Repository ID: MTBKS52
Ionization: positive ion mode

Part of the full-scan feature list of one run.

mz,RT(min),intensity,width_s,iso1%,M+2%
243.890,15.25,9.0e1,3,-,-
111.017,15.26,7.8e2,60,-,-
507.269,15.26,8.4e1,10,34,-
143.963,15.26,1.2e2,53,-,-
144.986,15.29,5.8e1,11,-,-
593.280,15.30,2.6e2,5,39,10
243.888,15.30,9.4e1,21,-,-
371.107,15.31,7.9e1,2,-,-
559.138,15.31,6.1e1,4,-,-
184.989,15.36,1.2e2,38,-,-
313.280,15.37,1.3e2,15,-,-
182.963,15.37,6.0e1,9,-,-
182.967,15.42,5.8e1,14,-,-
140.998,15.43,7.3e1,32,-,-
564.553,15.47,5.8e1,7,52,-
552.557,15.50,6.4e1,7,-,-
144.985,15.50,6.3e1,22,-,-
334.316,15.54,6.5e1,3,-,-
538.536,15.55,6.3e1,35,-,-
550.541,15.56,6.3e1,3,-,-
552.547,15.57,6.5e1,3,-,-
507.273,15.58,1.2e2,25,30,-
313.277,15.58,9.6e1,5,-,-
566.569,15.58,6.3e1,11,-,-
112.520,15.58,5.8e1,6,-,-
580.582,15.62,5.9e1,9,-,-
578.567,15.65,7.1e1,6,-,-
184.990,15.66,8.0e1,6,-,-
384.350,15.67,6.9e1,4,-,-
338.348,15.68,1.7e2,8,26,-
184.988,15.69,8.5e1,5,-,-
841.529,15.72,6.1e1,3,55,-
564.552,15.74,6.7e1,12,-,-
552.551,15.75,6.5e1,12,-,-
507.278,15.76,9.3e1,10,-,-
406.338,15.76,6.1e1,7,-,-
243.889,15.77,6.3e1,10,-,-
576.551,15.77,6.3e1,5,55,-
395.224,15.78,1.9e2,5,25,38
184.990,15.78,6.9e1,15,-,-
550.541,15.78,6.1e1,6,-,-
540.551,15.78,5.8e1,36,-,-
552.559,15.79,6.0e1,6,-,-
578.563,15.80,7.0e1,9,-,-
608.616,15.80,5.9e1,7,-,-
604.585,15.81,6.3e1,5,-,-
568.580,15.81,6.2e1,14,-,-
636.647,15.81,6.0e1,9,-,-
594.598,15.83,6.3e1,16,-,-
606.607,15.85,6.2e1,4,-,-
608.612,15.88,7.0e1,12,-,-
568.589,15.88,6.0e1,11,-,-
578.572,15.90,7.7e1,22,53,-
338.350,15.91,6.9e1,7,-,-
592.582,15.92,7.6e1,14,-,-
594.604,15.92,7.0e1,5,-,-
610.626,15.93,6.0e1,9,-,-
284.294,15.95,8.0e2,3,-,-
285.302,15.95,2.0e2,4,-,-
552.554,15.98,7.2e1,29,-,-
634.628,15.98,5.9e1,21,-,-
566.566,15.99,7.6e1,11,-,-
594.594,15.99,6.4e1,5,-,-
228.201,16.00,8.1e1,5,-,-
580.584,16.01,8.0e1,16,-,-
250.180,16.01,7.9e1,5,-,-
604.589,16.01,6.3e1,12,-,-
312.314,16.02,2.6e2,4,-,-
311.206,16.02,6.2e1,4,-,-
144.985,16.02,6.1e1,20,-,-
293.288,16.02,2.2e2,5,-,-
619.615,16.02,1.6e2,4,-,-
620.619,16.02,1.2e2,11,-,-
310.828,16.02,1.0e2,3,-,-
310.735,16.02,7.2e1,3,-,-
338.350,16.02,6.1e1,6,-,-
184.989,16.02,6.0e1,13,-,-
222.150,16.04,9.0e1,5,-,-
564.553,16.07,7.2e1,9,-,-
566.575,16.08,7.6e1,4,-,-
594.594,16.09,7.3e1,5,-,-
144.988,16.10,6.8e1,4,-,-
568.583,16.10,6.5e1,8,-,-
552.546,16.13,6.8e1,6,50,-
606.603,16.14,6.2e1,11,-,-
337.331,16.17,4.8e2,4,-,-
319.304,16.17,3.7e2,4,25,-
338.347,16.17,1.0e2,5,-,-
582.596,16.17,5.9e1,31,-,-
290.216,16.18,9.1e1,5,-,-
608.614,16.18,7.0e1,17,-,-
268.231,16.19,7.3e1,4,-,-
580.575,16.19,6.7e1,3,-,-
538.537,16.19,6.4e1,18,-,-
592.581,16.20,7.8e1,12,53,-
594.591,16.23,6.4e1,4,-,-
566.570,16.24,6.4e1,12,-,-
590.575,16.24,5.9e1,7,-,-
633.155,16.26,1.1e2,4,64,-
606.591,16.26,6.5e1,5,-,-
628.207,16.26,5.8e1,3,61,42
580.582,16.28,6.4e1,18,-,-
144.985,16.29,8.2e1,40,-,-
620.608,16.29,6.6e1,14,-,-
594.587,16.35,6.4e1,7,-,-
338.346,16.35,6.4e1,4,-,-
594.602,16.36,6.9e1,9,-,-
578.563,16.36,5.9e1,12,-,-
620.617,16.41,5.9e1,9,-,-
101.072,16.45,1.5e2,76,-,-
594.592,16.45,5.9e1,3,-,-
610.188,16.46,9.7e1,7,61,-
592.581,16.46,6.0e1,16,-,-
611.186,16.46,5.9e1,6,-,-
608.612,16.47,6.0e1,18,-,-
594.602,16.49,6.8e1,4,-,-
566.566,16.50,6.1e1,12,-,-
606.590,16.51,5.9e1,9,-,-
578.576,16.51,5.8e1,5,-,-
324.334,16.52,1.9e2,4,30,-
324.329,16.53,2.0e2,5,28,-
594.591,16.56,6.2e1,5,-,-
580.578,16.58,6.1e1,11,-,-
436.349,16.65,7.8e1,5,-,-
279.164,16.65,7.0e1,3,-,-
413.270,16.66,7.9e2,4,29,-
391.289,16.66,6.1e2,4,33,-
149.026,16.66,1.5e2,4,-,-
803.547,16.66,1.4e2,3,-,-
393.303,16.68,2.6e2,5,-,-
606.599,16.73,6.4e1,37,-,-
536.169,16.82,8.1e1,3,-,-
622.630,16.85,6.5e1,15,44,-
620.615,16.86,6.1e1,20,-,-
580.585,16.87,6.1e1,10,-,-
251.184,16.96,6.0e1,4,-,-
698.667,16.98,6.1e1,4,-,-
675.679,16.99,4.7e3,4,47,13
340.382,16.99,1.1e3,2,-,-
339.283,16.99,1.0e3,2,-,-
228.199,16.99,2.7e2,6,18,-
340.929,16.99,2.5e2,4,-,-
339.517,16.99,2.1e2,4,-,-
341.161,16.99,2.0e2,3,-,-
340.536,16.99,1.7e2,4,51,-
407.340,16.99,1.7e2,5,-,-
341.537,16.99,9.9e1,4,-,-
360.331,16.99,8.7e1,5,-,-
303.310,16.99,8.3e1,4,-,-
697.663,16.99,8.1e1,5,-,-
338.773,17.00,1.8e3,3,-,-
340.032,17.00,8.6e2,4,10,-
406.331,17.00,6.2e2,5,24,-
340.785,17.00,5.7e2,3,-,-
339.656,17.00,5.4e2,3,-,-
340.169,17.00,2.6e2,3,-,-
341.304,17.00,2.6e2,3,-,-
339.799,17.00,2.4e2,4,-,-
339.011,17.00,2.1e2,3,-,-
374.311,17.00,1.0e2,5,28,-
338.306,17.01,2.6e3,3,-,-
321.318,17.01,6.6e2,6,28,-
339.890,17.01,5.5e2,4,-,-
266.177,17.01,2.6e2,6,-,-
649.658,17.01,7.5e1,4,-,-
392.318,17.01,6.7e1,4,-,-
312.331,17.02,3.7e2,4,26,-
193.166,17.02,5.9e1,4,-,-
250.181,17.03,3.2e2,7,19,-
592.582,17.05,7.3e1,6,-,-
632.616,17.06,6.5e1,13,59,-
616.572,17.08,6.2e1,4,-,-
650.658,17.09,6.2e1,16,-,-
636.638,17.11,6.5e1,8,-,-
618.591,17.12,7.6e1,5,-,-
708.518,17.13,2.6e2,6,51,-
694.505,17.13,1.8e2,6,44,-
663.462,17.13,1.6e2,6,42,-
686.447,17.13,9.6e1,5,30,-
646.626,17.13,6.2e1,6,-,-
750.530,17.14,4.3e2,6,56,17
763.529,17.14,1.6e2,5,-,-
742.503,17.14,1.2e2,7,62,23
764.543,17.15,2.4e2,7,48,20
622.636,17.16,6.7e1,3,-,-
576.544,17.16,6.0e1,5,-,-
580.585,17.17,7.6e1,21,-,-
676.662,17.17,6.2e1,6,-,-
550.532,17.18,6.4e1,11,-,-
594.599,17.19,9.9e1,37,55,-
568.586,17.19,5.9e1,11,-,-
638.650,17.19,5.8e1,9,-,-
566.568,17.20,7.7e1,19,-,-
648.644,17.20,6.7e1,7,-,-
582.605,17.20,6.2e1,4,-,-
605.572,17.21,6.4e1,6,-,-
554.565,17.21,6.2e1,2,-,-
646.627,17.22,7.2e1,9,-,-
662.657,17.22,7.1e1,26,-,-
538.539,17.22,6.1e1,15,-,-
606.595,17.23,8.1e1,16,-,-
596.615,17.23,7.0e1,6,-,-
674.664,17.23,5.9e1,15,-,-
592.582,17.24,8.6e1,25,-,-
636.641,17.24,6.7e1,8,-,-
582.594,17.24,6.6e1,3,-,-
624.628,17.24,6.2e1,9,-,-
578.568,17.26,8.8e1,18,-,-
660.640,17.26,5.9e1,21,-,-
618.601,17.27,6.9e1,8,-,-
620.610,17.28,8.5e1,17,-,-
634.627,17.28,8.5e1,17,-,-
606.601,17.28,7.4e1,5,-,-
650.652,17.30,7.0e1,5,-,-
590.564,17.31,7.3e1,25,-,-
564.553,17.32,7.1e1,14,-,-
606.585,17.34,8.7e1,6,-,-
644.604,17.34,6.2e1,8,-,-
610.631,17.34,6.2e1,5,-,-
674.652,17.34,5.8e1,20,-,-
621.606,17.34,6.3e1,17,-,-
604.575,17.35,7.6e1,4,-,-
624.651,17.35,5.8e1,7,-,-
648.645,17.36,6.6e1,7,-,-
620.618,17.37,7.9e1,6,-,-
610.623,17.37,7.4e1,7,-,-
582.601,17.38,7.8e1,7,-,-
607.606,17.38,5.9e1,8,-,-
538.533,17.38,5.9e1,19,-,-
634.616,17.39,8.9e1,6,-,-
550.542,17.39,5.9e1,4,-,-
650.661,17.39,6.7e1,3,-,-
624.637,17.39,6.3e1,8,-,-
566.559,17.41,7.4e1,4,-,-
646.629,17.41,7.0e1,4,-,-
664.672,17.41,6.1e1,13,-,-
608.612,17.42,8.3e1,12,-,-
622.626,17.42,8.3e1,4,-,-
636.639,17.42,7.8e1,11,-,-
578.560,17.43,7.7e1,7,-,-
618.602,17.43,6.6e1,8,-,-
606.592,17.45,8.6e1,3,-,-
650.661,17.45,6.9e1,3,-,-
618.595,17.46,7.2e1,20,-,-
596.598,17.48,7.3e1,4,-,-
622.627,17.50,7.8e1,2,-,-
604.582,17.50,7.6e1,13,-,-
632.612,17.50,6.6e1,18,-,-
550.538,17.50,5.8e1,23,-,-
646.627,17.51,6.7e1,3,-,-
610.615,17.52,6.5e1,3,-,-
568.590,17.52,5.8e1,5,-,-
606.599,17.53,7.5e1,9,-,-
648.637,17.54,7.1e1,16,-,-
650.647,17.55,7.3e1,5,-,-
592.577,17.57,7.3e1,3,-,-
171.187,17.58,3.5e2,2,16,-
100.113,17.58,1.8e2,3,-,-
338.346,17.58,8.0e1,5,-,-
624.640,17.58,6.4e1,10,-,-
102.130,17.59,9.1e1,6,-,-
660.642,17.59,5.8e1,5,-,-
604.575,17.61,6.2e1,3,-,-
578.568,17.62,7.5e1,11,-,-
568.584,17.62,6.0e1,4,-,-
226.957,17.63,1.4e2,9,-,-
662.656,17.63,6.9e1,6,-,-
610.625,17.65,7.4e1,7,-,-
648.632,17.65,6.8e1,7,-,-
622.622,17.66,7.3e1,5,-,-
636.640,17.67,8.6e1,13,-,-
674.640,17.67,6.3e1,2,-,-
646.622,17.67,7.0e1,8,-,-
620.612,17.68,8.4e1,13,-,-
608.609,17.69,9.0e1,4,-,-
566.563,17.69,8.0e1,19,-,-
591.566,17.69,6.2e1,6,-,-
618.596,17.70,7.4e1,11,-,-
616.585,17.70,6.1e1,6,-,-
592.579,17.71,8.4e1,11,-,-
648.642,17.71,7.1e1,10,-,-
660.637,17.71,6.2e1,11,-,-
607.603,17.71,6.0e1,8,-,-
594.596,17.72,8.3e1,4,-,-
578.561,17.72,7.8e1,7,-,-
587.511,17.72,6.0e1,5,-,-
588.543,17.72,5.8e1,9,-,-
634.628,17.73,8.4e1,7,-,-
552.552,17.73,7.3e1,13,-,-
604.576,17.73,7.1e1,7,-,-
582.598,17.73,6.4e1,8,-,-
338.343,17.74,7.6e1,5,-,-
607.589,17.75,7.5e1,4,-,-
550.530,17.75,6.7e1,8,-,-
650.656,17.76,7.7e1,7,-,-
602.557,17.76,6.0e1,9,-,-
621.620,17.76,5.8e1,4,-,-
590.560,17.77,7.4e1,7,-,-
596.599,17.77,6.1e1,4,-,-
606.595,17.77,7.8e1,5,-,-
605.568,17.77,7.0e1,6,-,-
144.983,17.79,4.1e2,16,-,-
103.958,17.79,1.5e2,9,-,-
490.821,17.81,7.6e2,2,26,-
449.794,17.81,4.8e2,2,-,-
494.815,17.81,3.9e2,2,-,-
451.797,17.81,1.9e2,2,-,-
488.822,17.81,1.8e2,2,-,-
445.807,17.81,8.8e1,4,-,-
143.962,17.82,3.9e2,3,-,-
149.956,17.82,3.2e2,2,-,-
453.791,17.82,1.9e2,3,-,-
223.993,17.82,1.3e2,4,-,-
102.509,17.82,9.8e1,2,-,-
462.827,17.82,6.5e1,3,-,-
190.985,17.82,6.4e1,3,-,-
103.508,17.82,6.2e1,2,-,-
184.988,17.83,2.3e2,3,-,-
270.893,17.83,1.2e2,4,-,-
154.971,17.83,6.8e1,3,-,-
284.911,17.83,5.8e1,3,-,-
137.969,17.83,5.8e1,3,-,-
303.891,17.83,1.5e2,4,-,-
243.891,17.83,1.4e2,5,-,-
241.887,17.84,4.6e2,6,-,-
201.011,17.84,1.0e2,5,-,-
112.963,17.84,5.8e1,15,-,-
141.961,17.85,4.7e2,4,-,-
239.895,17.86,6.1e1,6,-,-
242.892,17.87,1.1e2,6,-,-
213.893,17.88,8.6e1,4,-,-
172.961,17.89,9.0e1,4,-,-
158.963,17.91,3.8e2,16,-,-
110.020,17.94,2.1e2,17,-,-
128.954,17.94,1.6e2,18,-,-
147.972,17.94,7.3e1,13,-,-
275.895,17.94,6.3e1,8,-,-
130.969,17.94,2.0e2,21,13,-
453.797,17.94,6.2e1,3,-,-
111.980,17.95,1.0e2,14,-,-
142.964,17.96,7.1e1,6,-,-
182.987,17.97,2.0e2,15,-,-
408.794,17.97,8.7e1,8,-,-
154.996,17.99,1.9e2,16,-,-
159.972,18.00,8.4e1,26,-,-
258.892,18.01,1.6e2,19,-,-
141.958,18.02,6.8e2,51,-,-
142.966,18.02,8.8e1,23,-,-
114.968,18.02,6.9e1,8,-,-
114.971,18.03,7.3e1,24,-,-
113.963,18.05,5.9e2,28,-,-
287.894,18.05,1.2e2,14,-,-
139.968,18.05,7.8e1,30,-,-
363.798,18.06,6.8e1,8,24,-
408.792,18.11,7.6e1,4,16,-
246.868,18.15,1.7e2,22,-,-
408.797,18.19,7.3e1,3,-,-
258.891,18.22,9.9e1,5,-,-
155.004,18.22,8.4e1,6,-,-
246.865,18.38,5.9e1,4,-,-
